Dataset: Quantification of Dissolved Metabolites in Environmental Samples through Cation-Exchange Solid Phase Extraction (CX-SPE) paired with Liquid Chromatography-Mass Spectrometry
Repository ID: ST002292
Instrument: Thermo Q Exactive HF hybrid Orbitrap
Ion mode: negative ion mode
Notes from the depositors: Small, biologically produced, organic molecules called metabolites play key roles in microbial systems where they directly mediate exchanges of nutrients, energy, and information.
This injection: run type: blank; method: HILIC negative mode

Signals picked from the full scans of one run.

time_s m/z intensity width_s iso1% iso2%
398 167.001 8.0e4 13 - -
398 158.126 7.5e4 4 - -
398 152.002 5.2e4 8 - -
398 94.997 4.5e4 47 - -
399 169.833 8.8e4 9 - -
399 178.054 5.8e4 56 - -
400 189.495 1.2e5 18 - -
400 288.058 8.6e4 6 - -
401 134.071 1.3e5 13 - -
401 170.082 5.6e4 57 - -
401 110.939 5.4e4 25 - -
401 109.941 4.2e4 9 - -
402 261.977 1.9e5 19 - -
402 61.027 1.2e5 5 - -
402 283.985 1.1e5 14 - -
402 281.249 7.9e4 112 - -
402 149.986 6.4e4 45 - -
402 133.059 5.6e4 10 - -
403 118.029 2.2e5 11 - -
403 389.046 2.1e5 16 - -
403 87.008 1.9e5 160 - -
403 199.949 1.9e5 14 - -
403 412.094 1.4e5 15 - -
403 200.056 1.4e5 8 - -
403 670.153 9.8e4 11 - -
403 200.737 9.8e4 12 - -
403 129.091 8.0e4 40 - -
403 420.170 7.7e4 28 - -
403 622.179 7.6e4 17 - -
403 393.010 3.9e4 87 - -
404 136.039 2.5e5 13 - -
404 167.053 1.2e5 6 - -
404 147.019 6.0e4 7 - -
404 125.899 5.3e4 12 - -
405 155.988 1.6e5 12 - -
405 304.193 1.1e5 13 - -
405 227.157 8.0e4 22 - -
405 185.045 7.9e4 58 - -
405 212.132 7.1e4 64 - -
405 61.005 7.0e4 19 - -
405 148.112 5.3e4 112 - -
405 124.001 5.2e4 37 - -
406 66.009 3.1e5 9 - -
406 107.043 3.0e5 13 - -
406 65.997 2.4e5 11 - -
406 122.035 2.4e5 6 - -
406 137.940 2.0e5 160 - -
406 93.008 1.7e5 6 - -
406 304.204 1.6e5 13 - -
406 203.009 1.3e5 11 - -
406 67.029 1.1e5 10 - -
406 74.024 1.1e5 15 - -
406 718.127 1.0e5 8 - -
406 181.991 1.0e5 12 - -
406 199.271 9.9e4 12 - -
406 63.999 9.7e4 25 - -
406 634.082 8.0e4 12 - -
406 237.958 7.6e4 15 - -
406 212.017 7.6e4 67 - -
406 225.089 7.0e4 23 - -
406 444.976 6.8e4 13 - -
406 134.894 6.8e4 19 - -
406 94.040 5.1e4 16 - -
407 211.998 2.3e5 13 - -
407 76.987 1.5e5 6 - -
407 108.019 1.3e5 9 - -
407 222.987 9.4e4 14 - -
407 223.980 7.6e4 15 - -
407 413.086 6.5e4 13 - -
407 123.019 6.2e4 8 - -
407 374.969 6.1e4 14 - -
408 156.996 1.5e5 19 - -
408 297.154 7.3e4 34 - -
408 283.629 6.4e4 978 - -
408 135.035 4.4e4 6 - -
409 99.019 2.3e5 6 - -
409 79.029 7.6e4 6 - -
409 61.017 6.5e4 7 - -
409 138.030 5.6e4 25 - -
409 61.009 5.5e4 8 - -
410 167.053 1.4e5 12 - -
410 188.004 1.0e5 12 - -
410 191.009 9.0e4 10 - -
410 169.834 6.4e4 13 - -
410 91.039 5.4e4 30 - -
410 284.980 4.8e4 12 - -
410 171.102 4.8e4 27 - -
410 189.981 1.2e5 9 - -
410 102.055 1.1e5 96 - -
410 451.945 1.0e5 19 - -
410 473.283 7.2e4 37 - -
410 257.961 6.2e4 21 - -
410 233.155 4.6e4 37 - -
411 61.115 2.2e5 30 - -
411 135.030 1.2e5 21 - -
411 199.097 6.1e4 66 - -
412 258.044 6.3e4 13 - -
412 82.960 3.9e4 18 - -
413 119.034 1.1e5 28 - -
414 127.075 4.0e4 19 - -
415 90.009 1.9e5 9 - -
415 161.045 1.8e5 17 - -
415 143.070 5.5e4 96 - -
416 213.502 9.0e4 13 - -
417 158.071 5.0e4 8 - -
418 174.078 6.0e4 7 - -
418 139.014 5.4e4 10 - -
418 184.001 4.9e4 14 - -
419 61.002 2.6e5 8 - -
419 89.013 1.1e5 6 - -
419 215.129 8.0e4 14 - -
419 148.062 4.1e4 10 - -
419 157.086 3.9e4 30 - -
420 107.060 5.5e4 16 - -
420 265.148 5.0e4 20 - -
421 269.249 4.0e4 8 - -
422 114.935 2.6e5 20 - -
422 61.017 9.2e4 10 - -
424 197.999 1.7e5 10 29 -
424 224.013 8.8e4 66 - -
426 229.063 6.6e4 74 - -
426 328.156 4.2e4 16 - -
426 110.939 4.1e4 125 - -
426 436.165 3.9e4 14 - -
427 109.051 5.7e4 15 - -
427 76.987 5.1e4 9 - -
427 136.862 4.4e4 14 - -
428 214.081 1.9e5 14 - -
428 167.053 1.6e5 23 - -
428 164.035 1.0e5 23 - -
428 184.109 7.7e4 92 - -
428 194.994 7.0e4 17 - -
428 167.001 6.8e4 8 - -
429 122.035 1.5e5 11 - -
429 242.013 1.2e5 15 - -
429 378.146 6.1e4 22 - -
429 94.996 5.6e4 78 - -
429 104.024 5.4e4 12 - -
429 125.899 5.0e4 23 - -
430 61.027 6.3e4 22 - -
430 226.010 4.8e4 30 - -
431 166.017 6.6e4 14 - -
431 178.054 4.7e4 45 - -
432 103.039 2.1e5 24 - -
433 196.065 1.0e5 28 - -
434 70.029 8.3e4 17 - -
434 243.088 5.6e4 163 - -
435 159.067 3.2e5 6 - -
435 90.009 3.1e5 4 - -
435 122.035 2.9e5 6 - -
435 147.067 2.9e5 4 - -
435 66.009 2.9e5 7 - -
435 93.008 2.7e5 4 - -
435 110.035 2.6e5 9 - -
435 186.078 2.6e5 7 - -
435 175.062 2.1e5 7 - -
435 146.071 2.0e5 5 - -
435 144.056 1.9e5 4 - -
435 172.062 1.9e5 4 - -
435 121.040 1.9e5 4 - -
435 177.078 1.9e5 5 - -
435 135.067 1.9e5 4 - -
435 162.067 1.8e5 7 - -
435 173.083 1.7e5 7 - -
435 108.019 1.6e5 7 - -
435 134.071 1.5e5 8 - -
435 162.078 1.5e5 9 - -
435 216.089 1.3e5 4 - -
435 198.078 1.3e5 9 - -
435 160.051 1.3e5 4 - -
435 69.008 1.3e5 6 - -
435 161.046 1.2e5 4 - -
435 161.082 1.2e5 6 - -
435 61.002 1.1e5 10 - -
435 200.094 1.1e5 4 - -
435 202.073 1.1e5 10 - -
435 210.078 1.1e5 5 - -
435 89.013 1.1e5 5 - -
435 183.067 1.1e5 4 - -
435 133.040 1.1e5 6 - -
435 190.073 1.1e5 4 - -
435 119.060 1.0e5 5 - -
435 120.019 1.0e5 8 - -
435 76.987 9.8e4 9 - -
435 146.035 9.8e4 8 - -
435 119.024 9.0e4 4 - -
435 104.024 8.6e4 9 - -
435 164.046 8.6e4 22 - -
435 174.067 8.4e4 11 - -
435 156.056 8.0e4 7 - -
435 164.082 8.0e4 10 - -
435 158.046 7.2e4 4 - -
435 203.093 7.2e4 7 - -
435 199.073 6.8e4 8 - -
435 204.089 6.6e4 14 - -
435 115.029 6.6e4 4 - -
435 158.072 6.4e4 12 - -
435 140.046 6.3e4 16 - -
435 150.030 6.0e4 11 - -
435 227.152 5.9e4 23 - -
435 122.071 5.6e4 8 - -
435 243.100 5.5e4 10 - -
435 421.170 5.2e4 27 - -
435 176.082 5.1e4 7 - -
435 149.083 4.8e4 13 - -
435 162.030 4.7e4 53 - -
435 191.057 4.7e4 15 - -
435 179.057 4.7e4 8 - -
435 159.030 4.7e4 12 - -
435 124.971 4.6e4 41 - -
435 108.044 4.4e4 15 - -
435 99.044 4.4e4 16 - -
436 61.027 7.4e4 8 - -
436 95.984 6.2e4 20 - -
436 158.126 4.6e4 30 - -
436 78.973 4.3e4 79 - -
437 114.935 2.4e5 6 - -
437 140.985 1.9e5 85 - -
437 155.009 4.7e4 7 - -
437 228.932 4.2e4 34 - -
438 61.996 2.9e5 5 - -
438 61.017 7.5e4 11 - -
438 379.138 4.4e4 45 - -
439 160.062 6.9e4 15 - -
439 84.027 5.2e4 44 - -
439 98.035 5.1e4 28 - -
440 272.019 1.9e5 116 - -
440 124.990 8.1e4 13 - -
440 155.001 4.2e4 63 - -
441 114.935 2.5e5 7 - -
441 61.027 5.3e4 17 - -
441 187.051 4.9e4 17 - -
441 172.007 4.5e4 10 - -
442 141.000 1.3e5 11 - -
443 167.053 1.3e5 5 - -
443 212.131 7.1e4 62 - -
443 190.002 5.7e4 14 - -
443 129.038 4.2e4 12 - -
443 208.043 4.1e4 22 - -
444 348.870 4.0e4 26 - -
445 248.054 1.1e5 114 - -
445 136.991 9.8e4 21 - -
445 125.899 5.6e4 45 - -
445 221.154 4.3e4 79 - -
446 337.906 1.7e5 148 - -
446 144.066 8.4e4 26 - -
447 355.098 1.4e5 98 - -
447 193.050 7.8e4 16 - -
448 130.050 8.2e4 18 - -
449 167.053 1.3e5 6 - -
449 61.009 4.1e4 8 - -
449 146.045 3.9e4 23 - -
449 165.030 3.9e4 22 - -
450 114.935 2.4e5 7 - -
450 152.002 9.4e4 11 - -
450 61.017 7.7e4 13 - -
450 149.060 4.2e4 22 - -
451 94.029 2.8e5 18 - -
451 138.019 2.3e5 20 - -
451 123.901 1.3e5 106 - -
451 84.044 7.6e4 21 - -
452 144.029 5.1e4 15 - -
453 118.050 5.1e4 27 - -
454 137.024 6.5e4 12 - -
455 93.972 4.9e4 26 - -
456 123.970 1.0e5 17 - -
456 178.996 6.8e4 13 - -
456 139.050 5.7e4 20 - -
457 121.051 2.8e5 7 - -
457 90.009 1.3e5 16 - -
457 96.969 7.4e4 49 - -
457 227.150 4.2e4 15 - -
458 65.997 2.2e5 5 - -
458 137.986 2.0e5 11 - -
458 122.035 1.8e5 10 - -
458 108.019 1.3e5 11 - -
458 84.019 9.2e4 22 - -
458 174.078 6.9e4 19 - -
458 104.024 5.4e4 5 - -
458 107.037 4.9e4 13 - -
458 140.046 4.8e4 7 - -
459 114.935 2.5e5 7 - -
459 384.080 7.1e4 14 - -
459 174.995 4.8e4 11 - -
460 61.027 5.2e4 16 - -
461 184.001 6.2e4 15 - -
461 337.331 4.4e4 8 - -
461 234.966 3.9e4 11 - -
463 194.973 1.3e5 13 - -
463 194.012 8.8e4 13 - -
463 61.027 6.5e4 12 - -
464 173.990 6.0e4 14 - -
465 203.489 6.1e4 23 - -
465 176.082 4.2e4 24 - -
466 132.029 4.7e4 26 - -
467 61.996 2.7e5 3 - -
467 471.944 5.2e4 17 - -
467 154.025 4.4e4 18 - -
467 379.138 3.9e4 16 - -
468 144.056 1.2e5 8 - -
468 109.991 9.1e4 31 - -
468 310.130 5.2e4 120 - -
468 215.010 4.0e4 57 - -
469 141.001 1.2e5 39 - -
469 164.046 6.6e4 19 - -
469 108.039 5.8e4 22 - -
469 158.016 3.9e4 9 - -
470 139.998 2.1e5 10 - -
470 89.023 1.4e5 49 - -
470 190.001 8.4e4 5 - -
470 212.017 6.6e4 43 - -
470 100.052 4.8e4 10 - -
471 167.053 1.5e5 22 - -
471 156.056 9.1e4 6 - -
471 119.024 8.5e4 7 - -
471 116.024 8.3e4 18 - -
471 162.078 8.2e4 21 - -
471 228.089 7.1e4 11 - -
471 158.072 5.2e4 18 - -
471 243.100 4.5e4 12 - -
472 135.067 1.0e5 10 - -
472 211.074 4.7e4 19 - -
473 102.055 9.7e4 58 - -
474 61.027 6.0e4 23 - -
475 214.081 2.3e5 9 11 -
475 92.049 1.4e5 174 - -
476 61.996 2.9e5 7 - -
476 61.017 8.6e4 14 - -
476 161.035 4.3e4 14 - -
477 346.872 6.5e4 13 - -
477 61.010 4.5e4 29 - -
478 90.009 1.8e5 4 - -
478 198.078 1.5e5 6 - -
478 119.060 9.7e4 4 - -
478 89.013 8.5e4 5 - -
478 188.035 7.5e4 11 - -
478 117.045 6.2e4 4 - -
478 237.090 5.9e4 18 - -
478 188.093 5.3e4 37 - -
478 188.057 5.2e4 13 - -
478 200.057 5.1e4 27 - -
478 95.060 4.7e4 31 - -
478 115.029 4.6e4 6 - -
478 393.010 4.2e4 200 - -
478 141.961 4.1e4 14 - -
478 215.013 4.0e4 9 - -
479 167.053 1.3e5 8 - -
479 256.029 7.1e4 12 - -
479 212.130 6.9e4 9 - -
481 146.965 1.1e5 67 - -
481 181.025 4.0e4 14 - -
482 227.997 8.8e4 9 - -
482 211.277 6.5e4 86 - -
482 136.936 4.8e4 45 - -
483 313.931 6.2e4 30 - -
483 229.072 4.1e4 6 - -
484 114.935 1.9e5 4 - -
484 92.032 4.3e4 34 - -
484 208.042 3.9e4 55 - -
484 164.002 1.9e5 11 - -
484 200.986 6.9e4 19 - -
484 227.151 4.2e4 16 - -
486 136.051 2.9e5 7 - -
486 118.040 2.8e5 17 - -
486 122.035 2.3e5 7 - -
486 66.009 2.3e5 7 - -
486 108.019 1.3e5 7 - -
486 135.067 1.2e5 8 - -
486 190.073 1.1e5 4 - -
486 202.073 9.9e4 5 - -
486 69.008 8.5e4 5 - -
486 76.987 6.6e4 20 - -
486 151.062 5.8e4 22 - -
486 179.056 5.4e4 16 - -
486 107.037 5.2e4 22 - -
486 158.046 4.6e4 14 - -
486 95.060 4.1e4 14 - -
486 199.073 4.0e4 9 - -
487 61.001 3.0e5 6 - -
487 312.012 8.4e4 72 - -
488 77.968 2.6e5 600 - -
489 114.935 2.2e5 15 - -
489 141.000 1.2e5 44 - -
489 194.906 1.1e5 46 - -
489 234.921 5.0e4 68 - -
489 149.986 4.4e4 6 - -
490 212.132 6.1e4 13 - -
490 61.027 5.9e4 9 - -
490 209.934 4.7e4 85 - -
490 94.996 4.7e4 42 - -
490 164.065 4.3e4 8 - -
491 119.946 4.1e4 12 - -
492 227.148 5.5e4 53 - -
493 137.035 1.6e5 16 - -
493 201.113 1.1e5 16 - -
493 160.062 6.8e4 22 - -
493 84.027 4.8e4 20 - -
493 101.035 3.9e4 30 - -
494 167.053 1.5e5 13 - -
494 93.045 6.9e4 7 - -
